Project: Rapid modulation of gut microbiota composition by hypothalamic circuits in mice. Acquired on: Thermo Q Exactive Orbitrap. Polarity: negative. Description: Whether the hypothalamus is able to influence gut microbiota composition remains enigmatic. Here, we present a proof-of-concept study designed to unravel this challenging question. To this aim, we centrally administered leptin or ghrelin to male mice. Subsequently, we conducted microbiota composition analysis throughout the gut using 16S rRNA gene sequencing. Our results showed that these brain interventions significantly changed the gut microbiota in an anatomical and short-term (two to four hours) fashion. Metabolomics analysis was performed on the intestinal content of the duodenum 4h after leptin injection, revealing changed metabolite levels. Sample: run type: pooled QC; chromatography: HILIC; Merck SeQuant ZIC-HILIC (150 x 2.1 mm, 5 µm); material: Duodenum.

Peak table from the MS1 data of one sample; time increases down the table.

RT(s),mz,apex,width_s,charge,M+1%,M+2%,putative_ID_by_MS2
374,209.0673,4.3e6,13,1,7,-,
387,514.2849,1.3e8,26,1,31,3,
387,517.2835,1.3e6,26,1,20,-,
387,61.9883,1.2e6,23,-,-,-,
397,766.5418,2.2e6,14,1,51,12,
407,742.5402,1.8e6,13,1,44,14,
411,89.0250,4.7e6,33,-,-,-,
414,514.2529,2.2e6,19,1,21,-,
414,833.5202,1.0e6,16,1,52,-,
417,514.2848,4.8e8,19,1,30,4,
417,128.5744,2.0e6,19,-,-,-,
417,61.9882,1.1e6,33,-,-,-,
420,514.3246,3.7e6,19,1,31,-,
420,514.3168,2.4e6,16,1,44,-,
424,91.0043,1.2e8,16,1,2,-,
424,512.2683,4.7e6,13,1,30,-,C26H42NO7S-
424,313.0235,1.1e6,13,-,-,-,
424,528.2627,9.6e5,10,-,-,-,
430,112.9870,1.1e7,65,-,-,-,
430,89.0250,7.1e6,16,-,-,-,
430,530.2784,2.7e6,13,1,27,-,
430,132.8691,1.4e6,10,-,-,-,
430,68.9958,9.8e5,42,-,-,-,
433,166.0189,6.4e6,16,-,-,-,
433,61.9883,4.0e6,26,-,-,-,
433,99.0097,2.6e6,42,1,4,-,
433,129.0206,2.3e6,46,-,-,-,
433,325.0413,1.2e6,39,1,14,-,
433,80.9752,1.1e6,91,-,-,-,
433,142.9997,1.1e6,23,-,-,-,
433,358.0449,1.1e6,10,-,-,-,
437,117.0206,1.7e6,46,-,-,-,
437,222.7653,1.2e6,10,-,-,-,
437,224.7634,9.9e5,10,-,-,-,
440,91.0044,1.3e8,26,-,-,-,
440,270.9457,3.3e7,13,1,6,94,
440,237.0255,4.6e6,46,1,9,1,
440,80.9172,4.5e6,13,-,-,-,
440,173.0101,3.8e6,55,1,7,2,
440,348.0872,2.3e6,16,1,13,4,
440,288.6193,2.1e6,13,2,32,-,
440,197.0674,2.1e6,13,1,9,-,
440,151.0623,1.8e6,13,1,4,-,
440,254.9511,1.2e6,13,-,-,-,
440,256.9490,1.1e6,13,-,-,-,
440,199.9974,1.1e6,13,2,13,-,
440,230.9877,1.1e6,19,-,-,-,
443,267.0735,9.7e7,13,1,11,-,
443,133.0155,1.9e7,58,-,-,-,
443,331.0342,1.2e7,13,1,9,3,
443,313.0789,3.7e6,13,-,-,-,C11H13N4O7-
443,495.1187,2.2e6,13,1,19,-,
443,191.0205,1.4e6,42,-,-,-,C6H7O7-
443,135.0320,1.1e6,13,-,-,-,
443,268.0704,1.1e6,13,-,-,-,
446,139.0083,9.0e6,16,1,4,5,
446,80.9656,3.6e6,16,-,-,-,
446,315.0391,1.1e6,13,-,-,-,
450,89.0251,6.4e6,62,-,-,-,
450,183.0340,3.4e6,10,-,-,-,
450,786.5313,1.1e6,20,1,45,16,
453,553.1008,8.0e6,13,1,29,-,
453,126.9372,1.4e6,46,-,-,-,
453,229.9976,1.3e6,65,1,20,-,
453,145.0154,1.0e6,46,-,-,-,
456,226.9970,2.0e7,23,1,7,1,
456,530.2784,6.7e6,13,1,32,3,
456,152.0034,1.4e6,10,-,-,-,
456,236.0050,1.2e6,42,1,7,-,
459,124.9927,3.2e7,13,-,-,-,
459,254.0155,2.0e7,23,1,6,2,
459,301.0234,3.3e6,13,-,-,-,
459,436.2834,3.3e6,10,-,-,-,C21H43NO6P-
459,305.0126,2.1e6,23,-,-,-,
459,229.1560,2.1e6,16,1,10,-,
463,476.2781,5.0e6,10,1,26,-,LPE 18:2; C23H44NO7P [M-H]-
463,132.8691,2.7e6,32,-,-,-,
463,134.8662,1.6e6,32,-,-,-,
463,91.0014,1.0e6,23,-,-,-,
466,117.0207,2.3e6,42,1,6,-,
466,219.0151,1.6e6,55,1,8,-,
466,367.0521,1.5e6,13,-,-,-,
466,142.9997,1.4e6,36,1,12,-,
469,175.0258,5.9e8,13,1,7,1,C6H7O6-
469,351.0573,8.1e7,13,1,12,-,C12H15O12-
469,480.3093,1.3e7,13,1,25,-,
469,238.0208,1.2e7,16,1,6,2,
469,309.0463,5.9e6,16,1,12,2,
469,656.3426,4.7e6,13,-,-,-,
469,289.0175,4.3e6,16,1,9,-,
469,211.0021,4.0e6,23,1,6,28,
469,115.0050,3.7e6,13,1,5,-,
469,478.2939,3.1e6,10,1,26,-,LPE 18:1; C23H46NO7P [M-H]-
469,628.3116,1.4e6,13,-,-,-,
469,174.0177,9.4e5,13,-,-,-,
472,452.2780,1.0e7,13,1,22,-,LPE 16:0; C21H44NO7P [M-H]-
472,571.2892,9.7e5,16,-,-,-,LPI 16:0; C25H49O12P [M-H]-
472,266.0879,9.3e5,23,-,-,-,C9H16NO8-
479,91.0044,1.5e8,20,-,-,-,
479,301.0236,7.3e6,10,-,-,-,
479,80.9654,2.1e6,20,-,-,-,
479,314.2085,1.1e6,20,1,15,-,
482,288.6194,3.7e6,10,2,31,-,
485,124.9927,3.0e7,13,1,2,5,
485,250.9901,3.2e6,13,-,-,-,
485,117.0209,1.2e6,17,-,-,-,
489,826.5620,4.4e6,13,1,46,27,
489,382.1006,2.3e6,13,1,13,-,C14H16N5O8-
489,854.5948,1.4e6,13,1,50,13,
492,92.0077,2.7e6,27,-,-,-,
496,300.1930,4.5e6,13,1,13,-,
496,179.0571,2.4e6,13,1,6,-,
496,225.0621,2.0e6,17,1,8,-,
496,215.1405,1.3e6,10,-,-,-,
496,397.2458,9.4e5,13,1,22,-,
499,802.5627,4.4e6,16,1,47,17,PC 34:2; C42H80NO8P [M+HCOO]-
499,830.5929,2.0e6,16,1,51,16,PC 36:2; C44H84NO8P [M+HCOO]-
499,165.0761,1.3e6,10,-,-,-,
499,174.0998,1.1e6,10,-,-,-,
509,91.0044,1.5e8,32,1,0,-,
509,194.1042,4.8e7,16,1,7,1,
509,182.9895,2.7e7,48,1,3,-,
509,157.0378,1.9e7,13,-,-,-,
509,228.9945,1.7e7,48,-,-,-,
509,295.6091,1.3e6,16,2,29,-,
512,130.0886,6.6e6,9,1,6,-,
512,330.2036,5.2e6,13,1,15,-,
512,286.1771,4.1e6,13,1,13,-,
512,371.2302,3.2e6,9,1,20,-,
512,266.0879,2.6e6,13,-,-,-,C9H16NO8-
512,61.9882,1.9e6,13,-,-,-,
512,318.1495,1.9e6,9,1,14,-,
512,209.0673,1.7e6,13,-,-,-,
512,357.2146,1.6e6,9,1,17,-,
512,173.0101,1.3e6,16,1,7,-,
512,140.9873,1.2e6,9,-,-,-,
512,180.0168,1.1e6,13,-,-,-,
512,119.0362,1.0e6,13,-,-,-,
512,427.2564,1.0e6,13,1,19,-,
512,237.0256,9.6e5,13,-,-,-,
515,105.0205,2.3e6,13,1,3,-,
515,299.0984,1.7e6,13,-,-,-,C10H19O10-
518,133.0156,2.6e7,16,1,4,1,
518,112.9870,8.4e6,48,1,2,-,
518,61.9883,4.5e6,13,-,-,-,
518,92.0077,3.6e6,26,-,-,-,
518,364.1880,2.8e6,13,-,-,-,
518,231.9320,1.5e6,16,-,-,-,
518,283.0782,1.4e6,13,-,-,-,
518,254.0155,1.0e6,13,-,-,-,
521,201.1253,8.6e6,13,1,9,-,
525,437.2173,1.9e6,16,1,22,28,
525,288.6194,1.9e6,16,2,30,-,
525,366.1804,1.6e6,13,1,18,25,
525,401.2408,1.5e6,13,1,24,-,
525,235.0727,1.4e6,10,-,-,-,
525,316.1878,1.0e6,13,-,-,-,
528,167.0221,4.9e7,13,1,6,-,
528,747.5669,6.3e6,13,1,44,12,
531,91.0044,1.5e8,42,-,-,-,
531,203.0833,3.6e6,10,-,-,-,
531,450.2123,2.6e6,10,-,-,-,C18H33ClN5O6-
531,235.1090,2.0e6,13,1,12,-,
531,737.5383,1.6e6,13,1,48,34,
531,588.3308,9.8e5,10,-,-,-,
534,217.0489,2.3e7,13,1,6,33,
534,160.8432,1.4e7,13,-,-,-,
534,175.0257,7.5e6,32,1,6,1,C6H7O6-
534,82.9724,5.9e6,10,-,-,-,
534,414.2358,4.3e6,10,-,-,-,C18H32N5O6-
534,226.9969,3.7e6,32,1,7,-,
534,181.0727,1.4e6,10,-,-,-,
537,256.0595,3.1e7,10,1,8,32,
537,82.9723,8.9e6,16,-,-,-,
537,554.3027,5.4e6,10,1,29,25,
537,231.1354,3.7e6,10,-,-,-,
537,564.3311,3.1e6,10,1,26,-,LPC 18:2; C26H50NO7P [M+HCOO]-
537,357.0893,1.9e6,26,1,11,-,
537,117.0207,1.7e6,52,-,-,-,
537,267.1115,1.5e6,10,-,-,-,
537,344.1829,1.2e6,13,1,18,-,
541,558.3343,1.2e7,13,-,-,-,
541,568.3627,6.2e6,13,-,-,-,LPC 18:0; C26H54NO7P [M+HCOO]-
541,560.3307,3.5e6,13,-,-,-,
541,556.3186,1.8e6,13,1,27,12,
541,566.3475,1.1e6,13,1,26,-,
544,80.9752,3.5e7,20,-,-,-,
544,530.3016,2.4e7,10,1,24,29,
544,540.3299,1.4e7,10,1,26,-,LPC 16:0; C24H50NO7P [M+HCOO]-
547,296.6172,4.9e7,13,2,29,-,
547,594.2414,1.2e7,13,1,29,8,
547,297.6149,2.9e6,13,2,39,-,
547,265.1192,1.2e6,16,-,-,-,
547,514.2843,1.2e6,16,1,29,-,
550,217.0489,2.4e7,13,1,6,34,
550,245.0434,5.9e6,13,1,8,32,
550,70.9461,3.4e6,19,-,-,-,
550,184.0213,1.8e6,13,-,-,-,
550,148.0450,1.7e6,13,-,-,-,
554,160.8432,1.8e7,19,-,-,-,
554,162.8403,1.8e7,23,-,-,-,
554,72.9432,3.3e6,13,-,-,-,
557,215.0336,1.5e8,13,1,7,33,
557,146.0835,1.1e6,16,-,-,-,
560,80.9753,7.8e7,19,1,1,40,
560,195.9769,4.6e6,23,-,-,-,
560,193.9798,3.5e6,23,-,-,-,
560,248.9794,1.0e6,19,-,-,-,
563,70.9462,6.1e6,16,-,-,-,
563,140.9772,5.1e6,23,-,-,-,
563,142.9741,5.0e6,19,-,-,-,
563,72.9433,4.4e6,13,-,-,-,
563,87.9732,3.5e6,23,-,-,-,
563,89.9704,2.5e6,23,-,-,-,
563,197.9739,2.2e6,19,-,-,-,
563,144.9711,1.7e6,16,-,-,-,
563,123.9506,1.1e6,19,-,-,-,
563,125.9477,1.1e6,19,-,-,-,
567,61.9883,4.1e6,26,-,-,-,
567,208.9353,2.6e6,23,-,-,-,
567,210.9322,1.2e6,13,-,-,-,
567,80.9658,1.2e6,16,-,-,-,
567,199.0385,1.1e6,19,-,-,-,
567,223.0860,9.8e5,16,-,-,-,
570,160.8432,3.1e7,26,1,2,1,
570,197.8088,1.0e7,16,1,2,44,
570,164.8372,9.7e6,29,1,2,10,
570,195.8117,7.9e6,16,1,3,-,
570,245.0434,7.5e6,13,1,8,31,
570,218.9658,3.6e6,48,1,3,31,
570,187.1097,3.2e6,16,1,10,-,
570,158.8478,1.9e6,29,-,-,-,
570,289.0694,1.7e6,13,-,-,-,
570,373.2094,1.5e6,13,-,-,-,
570,409.1860,1.3e6,13,-,-,-,
570,411.1475,1.3e6,10,-,-,-,
570,259.1298,1.0e6,23,-,-,-,
573,91.0044,1.5e8,35,-,-,-,
573,226.9969,4.2e6,23,1,6,-,
573,221.0937,2.0e6,10,1,10,-,
573,115.0050,1.8e6,16,-,-,-,
573,132.8691,1.6e6,106,-,-,-,
573,231.1354,1.2e6,19,-,-,-,
573,201.8029,1.0e6,16,-,-,-,
573,221.9033,1.0e6,23,-,-,-,
573,130.9585,9.7e5,26,-,-,-,
576,133.0155,5.3e7,67,1,4,-,
576,112.9870,9.1e6,35,-,-,-,
576,126.9372,1.4e6,74,-,-,-,
576,293.1142,1.1e6,13,-,-,-,
576,128.9343,9.4e5,74,-,-,-,
583,343.1990,2.6e6,13,1,17,-,
583,379.1755,2.6e6,13,1,17,31,
583,305.0181,2.3e6,13,-,-,-,
583,258.1456,1.5e6,16,1,11,-,
583,244.1303,1.4e6,10,-,-,-,
586,91.0044,1.6e8,19,1,0,-,
586,255.8222,7.5e6,13,-,-,-,
586,257.8192,7.1e6,13,-,-,-,
586,217.1198,4.9e6,16,1,8,-,
586,251.1037,2.7e6,10,-,-,-,
586,259.8159,2.4e6,13,-,-,-,
586,594.2412,1.3e6,16,1,32,-,
586,187.8618,1.1e6,23,-,-,-,
592,215.0335,7.2e7,13,1,6,32,
592,225.0621,5.7e7,13,1,8,2,
592,179.0571,3.6e7,13,1,6,-,
592,89.0251,9.5e6,35,-,-,-,
592,61.9883,6.6e6,26,-,-,-,
592,124.0086,5.3e6,10,-,-,-,
592,242.0520,5.1e6,13,1,5,-,
592,161.0466,3.6e6,13,1,6,5,
592,119.0362,2.9e6,13,-,-,-,
592,113.0258,2.2e6,13,1,7,-,
592,143.0361,1.9e6,13,-,-,-,
592,101.0254,1.7e6,13,-,-,-,
592,259.1296,1.4e6,13,1,12,-,
592,288.1562,1.3e6,16,1,12,-,C12H22N3O5-
596,180.0675,1.2e7,13,1,9,-,
596,117.0207,7.4e6,22,1,3,1,
596,115.0050,2.1e6,45,1,6,-,
596,322.1409,1.4e6,13,1,15,-,C15H20N3O5-
599,297.1455,1.5e6,9,-,-,-,
599,128.0366,1.2e6,102,1,6,-,
599,529.2618,1.1e6,16,1,21,-,
602,162.0783,1.5e7,13,1,5,-,
602,112.9871,5.4e6,19,-,-,-,
602,152.0495,3.8e6,13,1,4,34,
602,251.1037,1.2e6,9,-,-,-,
602,245.1143,9.4e5,13,1,12,-,
605,245.9843,1.2e6,22,-,-,-,
605,111.0213,9.3e5,64,-,-,-,
608,315.1675,1.3e6,13,1,10,-,
608,351.1441,1.1e6,13,1,20,34,
611,92.0077,3.9e6,13,-,-,-,
611,232.9313,1.2e6,57,-,-,-,
611,140.9873,1.1e6,51,-,-,-,
614,182.9976,8.1e6,13,1,4,5,
614,101.0254,6.5e6,13,-,-,-,
614,187.9426,1.4e6,61,1,3,3,
618,231.9320,1.3e7,61,-,-,-,
618,160.8431,6.5e6,32,-,-,-,
618,162.8402,6.5e6,32,-,-,-,
618,82.9724,5.6e6,32,-,-,-,
618,152.9970,2.4e6,13,-,-,-,
618,164.8371,2.0e6,32,-,-,-,
618,337.0442,1.3e6,13,-,-,-,C10H14N2O9P-
621,254.9817,5.1e6,19,1,7,5,
621,92.0077,4.8e6,26,-,-,-,
621,185.0228,3.2e6,10,-,-,-,
621,91.0015,1.6e6,38,-,-,-,
624,91.0044,2.0e8,41,1,0,-,
624,82.9724,7.4e6,10,-,-,-,
624,61.9883,4.9e6,13,-,-,-,
624,89.0251,4.8e6,61,-,-,-,
624,117.0207,3.8e6,29,-,-,-,
624,173.0940,1.1e6,13,1,6,-,
627,197.8087,6.6e6,10,-,-,-,
627,255.8222,5.4e6,10,-,-,-,
627,195.8116,5.1e6,10,-,-,-,
627,257.8192,5.1e6,10,-,-,-,
627,199.8057,3.1e6,10,-,-,-,
627,259.8159,1.5e6,10,-,-,-,
627,120.0138,1.0e6,16,-,-,-,
631,366.0802,6.6e6,13,1,11,-,
631,309.0584,1.5e6,10,-,-,-,
631,206.1039,9.3e5,26,-,-,-,
643,118.9320,2.7e6,19,-,-,-,
646,128.9609,1.7e8,19,1,2,8,
646,296.8823,1.5e7,16,1,5,20,
646,212.9216,1.2e7,16,1,3,15,
646,380.8438,7.1e6,16,1,6,30,
646,464.8047,2.8e6,16,1,7,37,
646,82.9724,2.3e6,32,-,-,-,
646,548.7650,1.8e6,16,1,10,44,
656,207.9693,1.6e7,13,-,-,-,
656,286.9778,1.1e7,10,-,-,-,
659,124.0086,2.7e8,10,1,2,-,
659,91.0044,2.1e8,45,1,2,1,
659,249.0222,3.1e7,10,-,-,-,
659,125.0080,2.0e6,10,-,-,-,
659,125.0056,1.0e6,10,-,-,-,
662,466.1233,2.5e6,10,-,-,-,
666,387.1144,6.3e6,13,1,14,-,
666,160.0626,9.6e5,10,-,-,-,
666,341.1094,9.5e5,13,1,17,-,
669,118.0523,8.0e7,13,-,-,-,
669,133.0155,6.9e7,29,1,4,1,C4H5O5-
669,123.0628,1.1e7,13,-,-,-,
669,61.9883,4.3e6,13,-,-,-,
669,231.9319,3.7e6,13,-,-,-,
669,135.0311,3.7e6,13,-,-,-,
669,331.1621,2.3e6,13,-,-,-,
669,115.0050,1.6e6,29,1,4,-,
669,304.1511,1.6e6,13,-,-,-,C12H22N3O6-
669,126.9372,1.0e6,16,-,-,-,
669,274.1404,9.5e5,13,-,-,-,
672,88.0409,3.6e6,13,-,-,-,
675,93.0087,2.0e6,13,-,-,-,
678,130.0634,1.1e8,13,1,5,-,
678,245.0432,1.2e7,13,1,6,-,C6H14O8P-
678,176.0685,3.0e6,9,-,-,-,
678,198.0502,1.2e6,13,1,6,-,
678,131.0605,1.2e6,13,-,-,-,
682,91.0043,2.0e8,32,-,-,-,
682,110.9866,7.9e6,13,-,-,-,
682,78.9594,1.1e6,13,-,-,-,
685,89.0251,3.9e6,65,-,-,-,
685,159.0786,3.7e6,10,-,-,-,
685,61.9883,2.6e6,13,-,-,-,
691,214.0339,7.8e6,10,-,-,-,
691,147.0503,2.9e6,13,-,-,-,
691,168.0287,1.7e6,10,-,-,-,
691,128.0365,1.5e6,13,-,-,-,
691,152.0606,1.4e6,13,-,-,-,
694,236.0154,6.3e6,13,-,-,-,
694,304.0025,3.4e6,13,-,-,-,
698,112.9870,2.2e8,23,1,2,1,
698,248.9606,5.2e7,19,1,4,1,
698,180.9740,5.0e7,19,1,3,1,
698,316.9482,3.1e7,19,1,5,-,
698,384.9355,1.7e7,16,1,6,3,
698,452.9226,1.0e7,16,1,7,4,
698,306.0765,9.0e6,13,1,9,4,
698,328.0585,6.5e6,13,-,-,-,
698,520.9094,6.0e6,16,-,-,-,
698,588.8977,4.1e6,13,1,14,4,
698,396.0461,3.7e6,10,-,-,-,
698,656.8859,2.6e6,13,1,10,6,
698,464.0333,1.5e6,10,-,-,-,
698,724.8742,1.5e6,13,1,18,-,
701,112.9911,1.5e6,23,-,-,-,
701,112.9903,1.3e6,23,-,-,-,
701,387.1145,1.2e6,10,-,-,-,
704,92.0076,4.7e6,26,-,-,-,
704,225.0621,1.6e6,13,1,8,-,
710,145.0630,1.6e7,13,1,4,-,
710,213.0499,6.2e6,13,-,-,-,
710,281.0365,2.2e6,13,-,-,-,
710,349.0242,1.5e6,13,-,-,-,
